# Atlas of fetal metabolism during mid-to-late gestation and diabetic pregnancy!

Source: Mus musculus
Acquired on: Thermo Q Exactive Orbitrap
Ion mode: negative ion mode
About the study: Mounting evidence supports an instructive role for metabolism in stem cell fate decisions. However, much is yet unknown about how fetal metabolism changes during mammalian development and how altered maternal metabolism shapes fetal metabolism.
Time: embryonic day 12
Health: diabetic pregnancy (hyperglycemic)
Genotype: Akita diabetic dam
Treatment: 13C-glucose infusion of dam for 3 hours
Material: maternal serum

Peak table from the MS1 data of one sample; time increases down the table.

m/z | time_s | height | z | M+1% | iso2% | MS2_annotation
292.0790 | 460 | 6.7e6 | - | - | - |
395.1287 | 460 | 1.3e6 | 1 | 37 | - |
383.0979 | 460 | 9.8e5 | 1 | 37 | 30 |
324.0921 | 460 | 6.9e5 | - | - | - |
401.1490 | 460 | 6.3e5 | - | - | - |
286.0591 | 463 | 1.5e7 | 1 | 29 | 20 |
275.0221 | 463 | 2.8e6 | 1 | 12 | 7 |
289.0691 | 463 | 2.5e6 | 1 | 26 | - |
263.0080 | 463 | 1.9e6 | - | - | - |
245.0113 | 463 | 1.6e6 | 1 | 10 | - |
188.0549 | 463 | 1.5e6 | 1 | 20 | 13 |
166.0162 | 463 | 9.1e5 | - | - | - |
475.0970 | 463 | 9.0e5 | 1 | 30 | 16 |
305.0977 | 463 | 8.5e5 | - | - | - |
509.0910 | 466 | 4.6e6 | 1 | 37 | 29 |
515.1112 | 466 | 2.2e6 | 1 | 12 | - |
512.1011 | 466 | 1.1e6 | 1 | 34 | 30 |
291.2127 | 469 | 7.8e5 | - | - | - |
328.9666 | 472 | 1.7e6 | - | - | - |
163.9881 | 472 | 1.5e6 | 2 | 14 | - |
329.0967 | 472 | 1.5e6 | - | - | - |
164.0341 | 472 | 1.4e6 | 2 | 12 | - |
328.8663 | 472 | 1.3e6 | - | - | - |
291.1396 | 472 | 1.1e6 | 1 | 10 | - |
164.0649 | 472 | 9.9e5 | - | - | - |
290.9469 | 472 | 7.6e5 | 1 | 17 | - |
329.0289 | 475 | 2.9e8 | 1 | 10 | 2 |
659.0648 | 475 | 1.3e7 | 1 | 21 | 5 |
721.0653 | 475 | 1.1e7 | 1 | 24 | 6 |
333.0216 | 475 | 5.7e6 | 1 | 11 | - |
494.0467 | 475 | 4.8e6 | 2 | 39 | - |
163.9865 | 475 | 1.9e6 | 2 | 11 | - |
291.0268 | 475 | 1.3e6 | 1 | 11 | - |
989.1016 | 475 | 1.3e6 | 1 | 37 | 13 |
164.0306 | 475 | 1.0e6 | 2 | 15 | - |
659.5661 | 475 | 9.1e5 | 1 | 12 | - |
291.0955 | 475 | 8.5e5 | 1 | 17 | - |
351.0104 | 475 | 7.1e5 | 1 | 17 | - |
164.0099 | 478 | 1.9e8 | 2 | 11 | - |
291.0822 | 478 | 1.7e8 | 1 | 11 | 2 |
166.0063 | 478 | 3.9e6 | - | - | - |
486.0580 | 478 | 3.3e6 | 2 | 52 | - |
329.0493 | 478 | 2.1e6 | - | - | - |
329.0085 | 478 | 2.0e6 | - | - | - |
329.0126 | 478 | 1.7e6 | - | - | - |
651.0763 | 478 | 1.6e6 | 2 | 65 | - |
329.0904 | 478 | 1.6e6 | - | - | - |
145.0364 | 478 | 1.3e6 | - | - | - |
104.0337 | 478 | 1.1e6 | - | - | - |
165.0079 | 478 | 1.1e6 | 2 | 17 | - |
973.1240 | 478 | 1.1e6 | 1 | 47 | 37 |
164.5086 | 478 | 1.0e6 | - | - | - |
621.1179 | 478 | 1.0e6 | 1 | 31 | - |
434.0707 | 478 | 9.8e5 | 1 | 20 | - |
82.2574 | 478 | 7.2e5 | - | - | - |
329.0026 | 478 | 6.2e5 | - | - | - |
816.0944 | 478 | 6.0e5 | 2 | 59 | - |
643.0874 | 481 | 1.3e7 | 1 | 37 | 19 |
705.0879 | 481 | 1.4e6 | 1 | 39 | 22 |
291.0302 | 481 | 1.2e6 | 1 | 12 | - |
163.9555 | 481 | 1.1e6 | 2 | 15 | - |
164.0673 | 481 | 9.4e5 | - | - | - |
312.9923 | 481 | 8.3e5 | 1 | 20 | 14 |
291.2182 | 481 | 7.4e5 | - | - | - |
291.0688 | 481 | 7.3e5 | - | - | - |
643.5886 | 481 | 6.8e5 | 1 | 39 | - |
496.0418 | 481 | 5.9e5 | - | - | - |
313.0516 | 484 | 1.4e8 | 1 | 21 | 12 | C8H13N2O11-
156.0212 | 484 | 5.9e7 | 2 | 17 | - |
157.0200 | 484 | 7.6e6 | 2 | 10 | - |
497.0421 | 484 | 1.3e6 | 1 | 11 | - |
478.0693 | 484 | 9.6e5 | 2 | 72 | - |
627.1100 | 487 | 4.7e6 | 1 | 49 | 32 |
313.0324 | 487 | 8.1e5 | - | - | - |
313.1076 | 487 | 7.9e5 | - | - | - |
174.0868 | 490 | 2.9e6 | 1 | 18 | 4 |
343.9932 | 494 | 4.1e6 | 1 | 11 | 2 |
174.0392 | 494 | 1.3e6 | 1 | 8 | - |
131.0809 | 494 | 9.7e5 | - | - | - |
315.0402 | 497 | 9.2e6 | 1 | 11 | 2 |
352.9953 | 500 | 2.5e6 | 1 | 20 | 54 |
351.9957 | 500 | 1.2e6 | - | - | - |
159.0282 | 500 | 1.1e6 | 1 | 7 | - |
161.0439 | 500 | 9.6e5 | - | - | - |
356.9908 | 500 | 9.1e5 | 1 | 10 | - |
175.9933 | 500 | 5.9e5 | - | - | - |
171.0048 | 503 | 1.4e6 | 1 | 4 | - |
224.0220 | 503 | 8.9e5 | 1 | 6 | 5 |
347.9991 | 506 | 2.5e6 | - | - | - |
191.0182 | 509 | 6.7e6 | 1 | 10 | 4 |
209.0289 | 509 | 2.9e6 | 1 | 9 | 4 |
347.0015 | 509 | 2.7e6 | - | - | - |
233.0766 | 509 | 1.8e6 | 1 | 8 | - |
348.9961 | 509 | 9.4e5 | 1 | 12 | 14 |
401.0554 | 509 | 9.0e5 | 1 | 21 | 10 |
215.0659 | 509 | 9.0e5 | 1 | 8 | - |
419.0660 | 509 | 6.7e5 | 1 | 20 | 11 |
172.9964 | 509 | 5.8e5 | 1 | 7 | 6 |
129.0177 | 513 | 2.9e6 | 1 | 9 | 4 |
239.0153 | 513 | 2.7e6 | 1 | 6 | 8 |
427.9632 | 513 | 8.2e5 | 1 | 11 | 14 |
147.0283 | 516 | 5.4e6 | 1 | 11 | 5 |
117.0177 | 519 | 1.2e6 | 1 | 9 | 5 |
160.0235 | 526 | 7.7e5 | 1 | 6 | - |
145.0126 | 529 | 5.2e6 | 1 | 15 | 7 |
101.0228 | 529 | 1.2e6 | 1 | 15 | 6 |
140.0101 | 529 | 6.9e5 | - | - | - |
78.9574 | 533 | 1.1e6 | - | - | - |
103.0020 | 533 | 6.9e5 | 1 | 9 | - |
254.9121 | 533 | 6.9e5 | - | - | - |
334.8781 | 536 | 5.8e5 | 1 | 5 | - |
96.9679 | 542 | 4.0e7 | 1 | 0 | 1 |
194.9449 | 542 | 2.8e7 | 1 | 0 | 1 |
292.9222 | 542 | 1.7e7 | 1 | 0 | 3 |
176.9344 | 542 | 6.4e6 | - | - | - |
390.8986 | 542 | 3.9e6 | - | - | - |
512.8201 | 542 | 2.3e6 | 1 | 5 | 4 |
610.7968 | 542 | 1.3e6 | 1 | 6 | 7 |
488.8748 | 542 | 9.8e5 | - | - | - |
412.8803 | 542 | 7.7e5 | - | - | - |
115.0020 | 542 | 7.2e5 | - | - | - |
414.8440 | 542 | 6.2e5 | 1 | 5 | 14 |
133.0125 | 546 | 3.2e7 | - | - | - |
179.0545 | 546 | 1.3e6 | 1 | 7 | - |
288.0114 | 549 | 8.9e5 | 1 | 6 | - |
134.0159 | 552 | 7.1e6 | 1 | 4 | 22 |
190.0342 | 552 | 5.1e6 | 1 | 6 | 1 |
135.0192 | 552 | 3.6e6 | - | - | - |
136.0226 | 552 | 2.7e6 | 1 | 11 | - |
115.0021 | 552 | 2.7e6 | 1 | 12 | 6 |
411.0278 | 562 | 5.9e5 | 1 | 22 | 9 |
135.0282 | 568 | 7.0e6 | 1 | 8 | 2 |
207.0132 | 568 | 4.5e6 | 1 | 9 | 3 |
389.0587 | 574 | 6.9e6 | 1 | 11 | 3 |
425.0788 | 574 | 1.1e6 | 1 | 22 | - |
123.0415 | 578 | 1.7e7 | - | - | - |
329.0288 | 578 | 3.2e6 | 1 | 10 | - |
353.0090 | 578 | 2.8e6 | 1 | 16 | - |
144.9895 | 580 | 1.4e6 | - | - | - |
291.1522 | 580 | 1.4e6 | - | - | - |
176.0001 | 580 | 1.2e6 | - | - | - |
627.0860 | 580 | 1.2e6 | 1 | 28 | - |
621.1163 | 580 | 8.4e5 | 1 | 24 | - |
145.0364 | 584 | 1.9e8 | 1 | 1 | - |
291.0737 | 584 | 4.7e7 | - | - | - |
291.0656 | 584 | 1.1e7 | - | - | - |
290.9506 | 584 | 7.2e6 | 1 | 10 | - |
164.0099 | 584 | 2.3e6 | 2 | 14 | - |
427.9631 | 584 | 2.1e6 | - | - | - |
101.0465 | 584 | 1.8e6 | - | - | - |
201.0865 | 584 | 9.8e5 | - | - | - |
86.0229 | 584 | 7.3e5 | - | - | - |
100.0387 | 584 | 5.9e5 | - | - | - |
291.0821 | 587 | 1.2e9 | 1 | 11 | 2 |
583.1705 | 587 | 6.1e7 | 1 | 23 | 5 | C20H31N4O16-
123.0415 | 587 | 4.3e7 | 1 | 1 | - |
145.5380 | 587 | 2.0e7 | 1 | 2 | - |
143.0809 | 587 | 6.7e6 | 1 | 7 | 20 |
187.0708 | 587 | 4.7e6 | 1 | 8 | - |
123.5432 | 587 | 4.1e6 | - | - | - |
203.0659 | 587 | 3.8e6 | 1 | 7 | - |
72.7706 | 587 | 3.3e6 | - | - | - |
145.0171 | 587 | 2.2e6 | - | - | - |
114.0543 | 587 | 2.0e6 | 1 | 7 | - |
272.0641 | 587 | 1.8e6 | - | - | - |
247.0922 | 587 | 1.7e6 | 1 | 9 | - |
273.0721 | 587 | 1.2e6 | 1 | 12 | - |
145.0424 | 587 | 1.2e6 | - | - | - |
173.0915 | 587 | 1.2e6 | - | - | - |
720.0505 | 587 | 1.0e6 | 1 | 22 | 16 |
343.9933 | 587 | 8.7e5 | - | - | - |
145.0538 | 587 | 8.5e5 | - | - | - |
231.0607 | 587 | 8.2e5 | - | - | - |
116.0336 | 587 | 8.2e5 | - | - | - |
132.0285 | 587 | 7.3e5 | - | - | - |
88.0384 | 587 | 7.0e5 | - | - | - |
158.0442 | 587 | 6.8e5 | - | - | - |
215.0659 | 587 | 6.2e5 | - | - | - |
173.0551 | 587 | 6.1e5 | - | - | - |
277.0667 | 587 | 6.1e5 | - | - | - |
291.0897 | 589 | 4.8e7 | 1 | 12 | 45 |
291.0938 | 589 | 3.3e7 | 1 | 12 | - |
291.1364 | 589 | 8.9e6 | 1 | 10 | - |
583.1915 | 589 | 5.9e6 | - | - | - |
145.0183 | 589 | 1.9e6 | - | - | - |
145.0562 | 589 | 1.5e6 | - | - | - |
145.0304 | 589 | 1.2e6 | - | - | - |
145.5350 | 589 | 1.1e6 | - | - | - |
222.4831 | 589 | 9.5e5 | - | - | - |
145.0316 | 589 | 9.5e5 | - | - | - |
230.9956 | 589 | 6.0e5 | - | - | - |
313.0639 | 592 | 1.0e6 | - | - | - |
291.0228 | 596 | 2.3e6 | - | - | - |
291.0477 | 596 | 1.6e6 | - | - | - |
94.9789 | 596 | 1.5e6 | - | - | - |
94.9790 | 605 | 1.6e6 | - | - | - |
605.1538 | 605 | 9.5e5 | 1 | 20 | 5 | C20H30N4NaO16-
254.9805 | 615 | 3.4e6 | 1 | 10 | 4 |
88.9864 | 615 | 1.0e6 | 1 | 2 | - |
389.0489 | 618 | 4.0e6 | 1 | 11 | 4 |
